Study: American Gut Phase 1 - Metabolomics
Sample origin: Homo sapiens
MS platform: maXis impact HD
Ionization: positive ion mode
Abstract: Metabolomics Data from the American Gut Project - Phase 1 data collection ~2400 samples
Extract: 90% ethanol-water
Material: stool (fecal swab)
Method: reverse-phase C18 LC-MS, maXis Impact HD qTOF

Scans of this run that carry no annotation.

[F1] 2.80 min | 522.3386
89.0593/49
133.0855/53
177.1118/22
221.1380/7
503.3066/100
504.3107/22
505.3117/6
520.3328/96
522.3391/5

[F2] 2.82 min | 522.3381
89.0590/41
133.0853/46
177.1117/21
221.1382/6
503.3057/100
504.3095/21
505.3106/5
520.3328/93
522.3392/5

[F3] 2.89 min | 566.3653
89.0591/26
133.0853/30
177.1116/14
221.1376/4
547.3323/66
548.3353/17
564.3586/100
566.3654/6

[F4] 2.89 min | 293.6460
145.0164/29
163.0254/28
189.0452/26
207.0552/39
227.1043/27
233.0689/45
249.1177/27
251.0809/57
271.1307/100
277.0966/39

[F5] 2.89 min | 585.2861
525.2865/15
583.2944/100
585.2919/18

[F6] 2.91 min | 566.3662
87.0432/4
89.0591/33
133.0856/33
177.1116/16
547.3326/65
548.3351/16
549.3350/5
564.3588/100
566.3641/5

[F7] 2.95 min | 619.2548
245.9336/6
331.9535/5
393.9718/6
415.9731/5
540.0049/10
558.0156/7
561.2494/28
615.3483/5
616.3519/14
619.2557/100

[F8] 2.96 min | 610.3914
89.0592/29
133.0856/31
177.1123/11
591.3589/43
592.3637/12
608.3859/100
610.3923/7

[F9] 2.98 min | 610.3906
89.0592/25
133.0853/28
177.1122/12
591.3594/41
592.3637/11
608.3859/100
610.3909/7

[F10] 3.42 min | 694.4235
89.0582/40
133.0853/95
481.2615/29
677.3901/30
685.9086/100
686.4145/70
686.9146/39
688.3849/67
688.8876/34
694.4214/77

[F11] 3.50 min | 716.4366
87.0441/26
89.0583/100
133.0854/86
177.1107/51
481.2603/24
707.9251/99
708.4202/79
708.9285/26
710.4012/71
716.4357/58

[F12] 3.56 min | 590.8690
87.0423/12
89.0589/90
133.0845/100
134.0883/16
175.0988/12
177.1123/46
221.1371/30
243.1534/13
295.6932/15
589.3190/22

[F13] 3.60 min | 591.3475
87.0424/20
89.0583/42
103.0388/100
133.0855/68
163.0978/19
177.1111/39
221.1412/21
235.1197/17
582.8325/23
591.3507/87

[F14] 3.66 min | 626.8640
89.0606/59
103.0374/100
131.0698/30
133.0854/77
177.1112/34
344.1704/30
468.2512/51
593.3381/34
623.0399/39
624.0310/44

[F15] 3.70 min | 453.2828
80.0540/19
89.0584/100
102.0661/18
103.0371/23
124.0777/21
133.0865/79
146.0928/17
177.1120/53
199.1280/23
221.1409/30

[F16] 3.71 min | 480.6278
89.0596/91
133.0870/100
144.0765/28
155.0980/34
177.1140/66
188.1027/31
199.1248/38
210.1166/37
221.1366/22
232.1239/28

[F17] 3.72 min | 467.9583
89.0591/100
102.0674/29
124.0803/29
133.0844/86
155.0996/31
173.0820/16
177.1111/49
215.1254/14
224.1046/12
243.1545/17

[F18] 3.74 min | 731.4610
89.0592/82
133.0868/50
177.1120/33
210.1160/13
411.1547/17
722.9565/28
723.4364/28
724.4612/14
725.9323/15
731.4625/100

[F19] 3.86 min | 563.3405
89.0585/64
102.0678/24
124.0785/19
133.0850/100
146.0923/18
155.0979/21
177.1108/77
199.1267/19
221.1379/27
243.1501/18

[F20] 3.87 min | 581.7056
89.0592/74
102.0678/16
133.0851/100
177.1126/73
188.1018/17
199.1269/16
215.1257/17
221.1387/18
576.3611/27
578.3555/25

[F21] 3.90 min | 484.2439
197.1071/7
271.1417/7
272.1478/5
331.1659/20
332.1665/6
358.1508/7
359.1599/100
360.1621/20
482.2289/9
484.2463/59

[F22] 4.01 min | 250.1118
97.9895/21
115.0512/10
131.0823/9
134.0443/8
145.0760/9
166.0280/8
182.0522/90
194.0448/15
222.0225/10
250.1104/100

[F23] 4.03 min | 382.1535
165.0188/12
182.0475/14
183.0470/21
189.0533/13
194.0514/26
224.1080/13
250.1119/46
341.2610/15
380.1271/21
382.1559/100

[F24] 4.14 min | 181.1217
79.0519/7
80.0546/11
93.0682/5
95.0824/9
125.0605/5
135.1106/12
140.9944/11
161.8764/7
163.1102/31
181.1233/100

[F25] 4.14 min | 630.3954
89.0585/89
124.0801/47
133.0856/100
177.1100/56
188.1032/27
199.1320/66
210.1222/31
221.1344/25
265.1632/39
630.4016/26

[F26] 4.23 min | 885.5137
153.0937/8
343.1670/29
425.2275/8
510.2594/8
511.2643/8
635.3400/21
760.4317/32
761.4285/23
883.5073/17
885.5161/100

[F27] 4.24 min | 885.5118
343.1643/23
433.0914/5
508.2474/11
510.2570/15
635.3452/23
636.3442/16
760.4230/16
761.4360/11
883.5004/14
885.5158/100

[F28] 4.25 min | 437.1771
126.0957/11
175.1117/17
205.1634/9
235.1273/11
309.2172/12
317.1436/9
377.1513/15
435.2127/10
435.2900/9
437.1779/100

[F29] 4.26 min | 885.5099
284.1653/8
343.1658/33
344.1679/12
508.2381/9
510.2490/7
635.3428/22
636.3528/7
760.4270/29
883.4843/9
885.5139/100

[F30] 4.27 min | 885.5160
343.1675/20
344.1732/8
377.2138/14
510.2621/18
562.3127/10
635.3381/13
760.4149/15
761.4219/10
883.5037/19
885.5171/100

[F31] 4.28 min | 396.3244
105.0293/5
134.1101/6
137.0665/6
204.1118/6
249.8087/4
355.2071/5
366.2565/5
378.2921/5
394.3034/5
396.3275/100

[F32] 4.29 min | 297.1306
79.0506/11
95.0821/22
202.1108/10
245.0012/11
269.3278/10
278.2275/9
279.0491/12
281.1167/12
295.1428/9
297.1326/100

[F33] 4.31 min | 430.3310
162.1259/20
201.1598/8
209.1331/11
392.1966/11
393.2900/12
411.2903/19
412.3237/41
414.2994/10
428.2339/17
430.3341/100

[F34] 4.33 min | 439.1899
159.1216/11
167.1443/11
231.1149/10
246.1097/11
355.2284/12
379.1488/12
379.1784/24
380.1530/11
437.1917/11
439.1958/100

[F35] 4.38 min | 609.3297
89.0582/45
124.0806/18
133.0845/37
146.0940/27
177.1102/25
317.1473/40
331.1664/72
484.2447/100
485.2495/36
609.3304/94

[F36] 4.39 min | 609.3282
87.0426/12
89.0586/11
133.0854/34
199.1246/11
221.0928/11
317.1497/38
331.1653/56
484.2430/100
485.2503/31
609.3309/96

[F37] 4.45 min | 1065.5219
133.0481/20
187.1418/20
423.3272/38
441.3300/20
451.3246/26
469.3322/33
573.3740/22
591.3720/100
592.3746/42
609.3798/41

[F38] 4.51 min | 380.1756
121.1007/100
177.1280/65
194.1096/56
235.8851/84
291.1953/63
318.0677/56
319.1565/98
361.2856/89
364.1263/56
380.1752/96

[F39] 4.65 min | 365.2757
126.0525/22
161.1322/13
240.2331/23
262.2110/21
263.2194/18
307.1553/16
307.2692/31
341.1810/14
363.1455/17
365.2796/100

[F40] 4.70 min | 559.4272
117.0916/99
118.0941/33
126.0909/24
175.1321/100
233.1752/72
349.2652/29
368.2804/26
541.3961/89
542.3907/45
559.4308/48

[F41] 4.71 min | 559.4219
117.0898/84
118.0940/15
175.1293/26
233.1762/54
291.2209/16
458.3699/14
541.3946/100
542.3997/24
556.3243/17
559.4207/53

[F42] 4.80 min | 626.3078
345.1820/65
346.1889/15
407.0959/15
409.0999/15
470.2721/37
532.1802/24
595.3488/100
596.3467/23
623.0323/98
624.0287/28

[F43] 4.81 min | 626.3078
89.0598/20
345.1801/44
407.0992/13
470.2646/47
471.2677/15
532.1675/19
595.3499/58
596.3499/23
623.0300/100
624.0308/32

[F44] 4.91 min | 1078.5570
134.0598/82
135.0625/8
145.0481/9
152.0701/100
259.0801/9
296.1109/8
453.3327/5
595.3757/5
622.4178/5
1078.5577/66

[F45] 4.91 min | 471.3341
171.1375/100
172.1416/13
453.3053/13
454.3083/6

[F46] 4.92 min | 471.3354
171.1377/100
172.1420/10
453.3039/19
454.3080/6

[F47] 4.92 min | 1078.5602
134.0590/81
135.0619/8
145.0489/6
152.0701/95
153.0706/6
163.0619/5
436.3278/8
453.3360/6
622.4022/4
1078.5580/100

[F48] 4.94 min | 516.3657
133.0848/6
171.1377/100
172.1414/13
497.3313/17
498.3330/5
514.3585/20

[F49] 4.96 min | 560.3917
133.0850/5
171.1375/100
172.1413/10
541.3593/24
542.3622/6
558.3849/50

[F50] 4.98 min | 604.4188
89.0601/6
133.0845/8
171.1373/100
172.1409/12
585.3850/22
586.3912/6
602.4111/68
604.4199/6

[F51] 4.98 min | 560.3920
89.0592/5
133.0854/5
171.1375/100
172.1401/10
541.3586/17
542.3616/6
558.3839/39

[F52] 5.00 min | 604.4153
89.0585/5
133.0865/6
171.1374/100
172.1419/14
585.3851/17
586.3900/5
602.4105/60

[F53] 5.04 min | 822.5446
89.0570/8
133.0852/10
134.0863/5
171.1378/100
172.1432/8
215.1680/7
323.2558/6
389.2638/6
413.1074/6
822.5457/79

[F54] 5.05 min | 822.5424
89.0593/12
159.0643/6
171.1375/100
172.1404/14
177.1111/5
357.7531/5
411.2161/7
429.1843/6
807.5142/5
822.5493/89

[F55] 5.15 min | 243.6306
161.1292/12
183.1147/13
184.1640/10
197.1268/8
202.1037/9
213.0867/8
215.0561/9
223.1160/54
232.1243/100
241.1250/27

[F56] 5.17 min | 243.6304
82.0754/14
183.1198/22
184.1667/13
194.0757/13
204.1096/21
223.1192/58
232.1225/100
233.0667/14
241.1268/52
242.1006/18

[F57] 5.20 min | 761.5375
147.1185/47
307.2430/22
325.2543/42
326.2531/23
353.2460/33
371.2585/98
372.2566/32
373.2790/24
389.2726/100
390.2737/20

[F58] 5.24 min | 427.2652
211.2061/5
254.2465/12
285.2423/100
286.2430/13
287.2507/5
365.2062/8
408.2490/16
427.2632/9

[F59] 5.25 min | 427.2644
216.0636/9
254.2513/10
255.2539/4
285.2439/100
286.2456/21
365.2151/7
408.2517/15
427.2643/6

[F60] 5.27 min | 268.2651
121.0619/6
133.0650/7
133.0992/6
153.0908/7
205.2071/10
233.2001/7
246.1017/7
251.2031/10
264.7539/10
268.2623/100

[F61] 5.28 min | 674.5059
117.0904/57
118.0962/12
175.1360/17
239.0636/12
291.2121/15
357.1458/19
547.0825/11
657.4828/24
671.4323/14
674.5086/100

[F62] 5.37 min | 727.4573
323.2567/9
358.2805/15
410.3446/10
411.2531/11
413.2680/34
415.2832/100
416.2839/65
433.2905/29
703.2952/10
721.3121/9

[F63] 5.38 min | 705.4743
215.1800/7
337.2501/14
355.2624/30
356.2672/12
357.2794/100
358.2858/29
373.2729/22
374.2783/7
375.2887/14
423.1709/8

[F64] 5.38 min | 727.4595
357.2758/6
358.2842/8
411.3328/7
413.2664/36
414.2652/12
415.2823/100
416.2872/17
417.3013/15
433.2926/15
721.3046/9

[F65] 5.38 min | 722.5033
357.2784/100
358.2839/26
405.1650/18
410.3245/31
411.3302/13
413.2682/43
414.2783/14
415.2809/24
423.1664/19
699.3332/15

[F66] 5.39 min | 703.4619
193.1270/10
337.2506/23
339.2704/9
355.2618/66
356.2678/19
357.2790/100
358.2787/18
373.2744/70
374.2744/17
375.2918/8

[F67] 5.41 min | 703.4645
239.1859/13
313.2030/12
337.2494/43
338.2580/10
355.2603/100
357.2789/76
373.1876/11
373.2740/86
374.2841/22
405.1648/12

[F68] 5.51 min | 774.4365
277.0029/18
280.2616/16
299.2596/16
401.2047/18
419.2189/88
462.2624/100
463.2623/31
464.2655/18
473.2990/17
478.2296/15

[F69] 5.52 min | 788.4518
133.0858/9
338.7256/9
390.9330/8
419.2110/42
420.2160/8
462.2578/100
463.2644/20
729.3739/7
767.3549/10
785.3755/8

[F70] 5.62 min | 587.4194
133.0853/4
199.1685/100
200.1729/15
569.3914/13
570.3932/5
587.4206/11

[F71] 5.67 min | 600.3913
161.1388/12
177.1128/17
199.1696/100
354.0199/9
454.2417/10
517.3737/87
518.3712/29
519.3793/14
597.3274/14
600.3933/49

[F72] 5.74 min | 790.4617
689.5278/5
690.5372/4
693.4741/100
694.4794/38
695.4771/9

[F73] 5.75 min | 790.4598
689.5202/6
693.4766/100
694.4785/47
695.4831/14

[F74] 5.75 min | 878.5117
777.5868/11
778.5711/5
781.5304/100
782.5314/33
783.5329/7

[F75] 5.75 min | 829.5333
89.0582/15
133.0836/12
177.1125/6
221.1367/7
301.2697/6
715.5176/9
732.5501/67
733.5550/30
737.5011/100
738.5059/14

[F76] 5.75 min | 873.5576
133.0847/8
177.1106/8
257.2486/8
301.2746/10
759.5384/6
776.5723/73
777.5754/35
778.5784/8
781.5287/100
782.5358/24

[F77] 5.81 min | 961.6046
133.0843/23
177.1104/18
313.2726/42
454.2982/33
455.2977/8
847.5981/21
864.6276/100
865.6233/41
869.5859/66
870.5848/19

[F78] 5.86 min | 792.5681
89.0602/10
133.0853/5
177.1125/8
454.2898/4
675.4662/4
693.4751/100
694.4757/33
695.4761/7
790.5880/15
792.5685/22

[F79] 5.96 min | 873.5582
89.0596/7
133.0877/15
177.1127/10
339.2916/5
759.5535/6
776.5732/60
777.5765/28
778.5789/7
781.5298/100
782.5338/13

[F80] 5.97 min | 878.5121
133.0853/4
777.5777/9
781.5316/100
782.5324/38
783.5364/9

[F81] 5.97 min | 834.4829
733.5472/5
737.5024/100
738.5067/39
739.5106/9

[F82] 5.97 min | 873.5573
89.0571/6
133.0860/15
177.1102/9
257.2486/5
759.5325/7
776.5732/84
777.5747/28
778.5814/5
781.5300/100
782.5331/22

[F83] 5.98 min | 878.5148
777.5790/5
781.5311/100
782.5315/39
783.5366/8

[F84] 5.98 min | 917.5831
89.0587/8
133.0867/19
177.1116/10
803.5611/4
820.6013/75
821.6021/34
822.6118/9
825.5561/100
826.5566/29

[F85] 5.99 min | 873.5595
89.0607/4
133.0867/18
177.1131/7
221.1404/4
759.5414/10
776.5761/54
777.5765/24
778.5822/7
781.5280/100
782.5341/22

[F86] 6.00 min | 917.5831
133.0867/17
177.1107/13
301.2706/5
803.5776/7
804.5888/6
820.6041/78
821.6058/32
822.6116/10
825.5541/100
826.5576/30

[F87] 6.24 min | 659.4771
89.0589/11
133.0853/14
177.1116/7
227.2005/100
228.2034/15
641.4467/14
642.4515/5
656.4427/10
656.9412/7
659.4773/22

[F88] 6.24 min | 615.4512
89.0589/8
133.0853/10
177.1118/5
227.2006/100
228.2036/13
597.4202/10
598.4232/4
615.4509/11

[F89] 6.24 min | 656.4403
89.0592/8
133.0855/9
227.2003/100
228.2042/12
641.4465/9
656.4425/5

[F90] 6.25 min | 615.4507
89.0586/7
133.0853/8
177.1121/5
227.2005/100
228.2041/14
597.4203/16
598.4233/6
615.4510/18

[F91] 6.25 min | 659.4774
89.0592/8
133.0853/10
177.1124/4
227.2004/100
228.2039/15
641.4487/10
659.4780/15

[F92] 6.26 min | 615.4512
89.0590/5
133.0855/7
227.2006/100
228.2040/15
597.4213/19
598.4257/6
615.4510/20

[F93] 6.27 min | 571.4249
89.0589/5
133.0856/5
227.2006/100
228.2036/15
553.3946/14
554.3991/5
571.4236/9

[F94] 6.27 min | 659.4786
89.0592/6
133.0855/10
177.1119/5
227.2007/100
228.2042/16
641.4478/11
659.4768/20

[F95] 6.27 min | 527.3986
89.0586/4
227.2003/100
228.2036/14
509.3679/15
510.3710/5
527.3990/5

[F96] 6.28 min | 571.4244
89.0591/5
133.0856/6
227.2006/100
228.2037/15
553.3950/21
554.3977/7
571.4247/13

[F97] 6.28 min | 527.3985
227.2006/100
228.2038/15
509.3691/16
510.3740/5
527.3987/5

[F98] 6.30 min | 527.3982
133.0852/4
227.2004/100
228.2041/13
509.3677/15
510.3731/4
527.3982/5

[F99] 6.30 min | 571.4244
89.0593/5
133.0853/5
227.2003/100
228.2039/14
553.3942/17
554.3975/5
571.4238/10

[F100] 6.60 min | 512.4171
85.0992/11
89.0591/35
133.0871/29
177.1124/9
257.2474/10
301.2719/8
327.2035/9
495.3919/100
496.3917/22
512.4189/80

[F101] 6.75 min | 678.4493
89.0577/93
133.0847/73
133.1017/62
177.1141/60
221.1375/39
381.2653/73
561.3633/51
619.3609/60
676.4635/100
678.4436/64

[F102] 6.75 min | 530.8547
89.0581/48
133.0852/43
177.1123/38
199.1263/15
255.2341/100
256.2408/14
265.1669/16
340.2143/20
529.2723/15
529.3320/17

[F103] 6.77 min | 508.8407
89.0604/34
111.1192/23
121.0666/13
177.1145/19
191.1841/13
255.2283/100
256.2389/51
410.7247/15
447.2668/30
507.2919/91

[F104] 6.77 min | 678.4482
87.0440/60
89.0594/54
115.0763/61
133.0880/74
177.1146/100
439.2766/65
559.3293/89
560.3330/58
619.3447/94
675.4698/51

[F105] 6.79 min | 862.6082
87.0449/6
89.0584/19
133.0843/11
255.2321/100
256.2349/25
862.6096/37

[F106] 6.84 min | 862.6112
89.0573/5
133.0856/10
177.1129/6
255.2320/100
256.2354/11
859.4889/4
862.6099/42

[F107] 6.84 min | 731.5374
89.0605/5
133.0852/7
255.2319/100
256.2350/20
713.5046/6
731.5339/18

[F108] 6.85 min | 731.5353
89.0594/5
133.0854/5
255.2322/100
256.2352/17
713.5055/6
731.5353/14

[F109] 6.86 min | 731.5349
89.0587/7
133.0850/7
255.2321/100
256.2354/17
713.5065/10
731.5354/28

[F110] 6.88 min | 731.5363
89.0589/8
133.0852/5
255.2319/100
256.2358/18
377.2653/9
713.5069/5
731.5336/16

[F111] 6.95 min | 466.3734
255.2327/100
256.2363/21
449.3452/14
466.3769/6

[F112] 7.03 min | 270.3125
98.1037/9
174.1103/7
210.0617/12
247.8649/10
254.2554/6
270.3161/100

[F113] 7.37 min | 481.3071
89.0598/15
133.0824/5
184.1534/6
239.2354/8
269.2467/5
283.2631/77
284.2675/24
479.2836/6
479.3216/14
481.3081/100

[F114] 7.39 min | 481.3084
87.0428/7
125.0866/5
133.0847/9
177.1132/12
210.1022/6
227.1946/6
283.2613/70
284.2699/9
479.3300/24
481.3095/100

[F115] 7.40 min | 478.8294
87.0459/14
89.0631/17
124.1286/14
197.2276/18
210.1151/22
223.0881/12
283.2644/100
284.2684/39
308.2941/16
441.2873/16

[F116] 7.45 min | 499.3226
95.0836/11
101.0970/7
133.0853/12
144.0741/8
191.1749/8
252.2359/7
322.2879/7
381.2980/11
441.3323/8
499.3232/100

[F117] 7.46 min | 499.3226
87.0492/6
89.0592/8
111.0713/9
117.0615/7
121.0966/6
133.0860/10
261.2580/7
359.2085/8
497.3320/12
499.3253/100

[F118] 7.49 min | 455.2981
117.0021/12
151.0399/12
155.0937/10
191.1852/11
205.0159/11
257.2407/10
283.9616/13
308.0652/16
453.3591/10
455.2943/100
